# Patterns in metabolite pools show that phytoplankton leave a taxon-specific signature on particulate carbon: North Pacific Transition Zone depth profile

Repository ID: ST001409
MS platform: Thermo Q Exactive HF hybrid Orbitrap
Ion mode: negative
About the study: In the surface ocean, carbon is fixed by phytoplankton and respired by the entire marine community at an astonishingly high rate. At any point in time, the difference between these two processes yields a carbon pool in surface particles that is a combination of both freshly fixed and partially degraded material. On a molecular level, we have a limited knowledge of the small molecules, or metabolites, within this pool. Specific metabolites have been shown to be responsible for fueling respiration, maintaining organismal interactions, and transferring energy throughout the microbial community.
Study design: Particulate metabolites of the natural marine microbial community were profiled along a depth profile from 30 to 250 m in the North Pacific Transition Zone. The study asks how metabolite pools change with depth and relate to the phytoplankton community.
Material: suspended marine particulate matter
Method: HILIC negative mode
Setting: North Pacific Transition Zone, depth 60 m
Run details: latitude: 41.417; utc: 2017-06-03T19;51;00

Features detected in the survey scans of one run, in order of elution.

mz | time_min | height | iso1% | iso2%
491.489 | 10.97 | 2.0e5 | - | -
435.490 | 10.97 | 2.0e5 | - | -
692.672 | 10.97 | 1.6e5 | - | -
445.988 | 10.97 | 1.5e5 | - | -
302.982 | 10.97 | 1.5e5 | - | -
480.658 | 10.97 | 1.4e5 | - | -
425.658 | 10.97 | 9.0e4 | - | -
550.663 | 10.97 | 8.4e4 | - | -
692.006 | 10.97 | 8.2e4 | - | -
661.330 | 10.97 | 7.9e4 | - | -
768.003 | 10.97 | 7.0e4 | - | -
429.652 | 10.97 | 7.0e4 | - | -
479.993 | 10.97 | 6.3e4 | - | -
411.319 | 10.97 | 5.6e4 | - | -
589.993 | 10.97 | 4.6e4 | - | -
661.995 | 10.97 | 4.1e4 | - | -
357.482 | 10.97 | 3.9e4 | - | -
143.969 | 10.97 | 3.5e4 | - | -
872.011 | 10.97 | 3.3e4 | - | -
765.008 | 10.97 | 2.8e4 | - | -
130.504 | 10.97 | 2.6e4 | - | -
465.654 | 10.97 | 2.3e4 | - | -
498.326 | 10.98 | 3.8e5 | - | -
500.323 | 10.98 | 2.8e5 | - | -
837.342 | 10.98 | 2.7e5 | 23 | -
411.984 | 10.98 | 2.4e5 | - | -
838.673 | 10.98 | 2.1e5 | 85 | -
693.337 | 10.98 | 2.0e5 | 39 | -
785.005 | 10.98 | 1.6e5 | - | -
445.322 | 10.98 | 1.4e5 | - | -
516.659 | 10.98 | 1.4e5 | - | -
659.333 | 10.98 | 1.3e5 | - | -
553.992 | 10.98 | 1.3e5 | - | -
766.005 | 10.98 | 1.2e5 | - | -
487.495 | 10.98 | 1.1e5 | - | -
640.999 | 10.98 | 1.1e5 | 23 | -
677.666 | 10.98 | 1.1e5 | - | -
275.482 | 10.98 | 8.7e4 | - | -
605.664 | 10.98 | 8.6e4 | - | -
678.997 | 10.98 | 8.0e4 | - | -
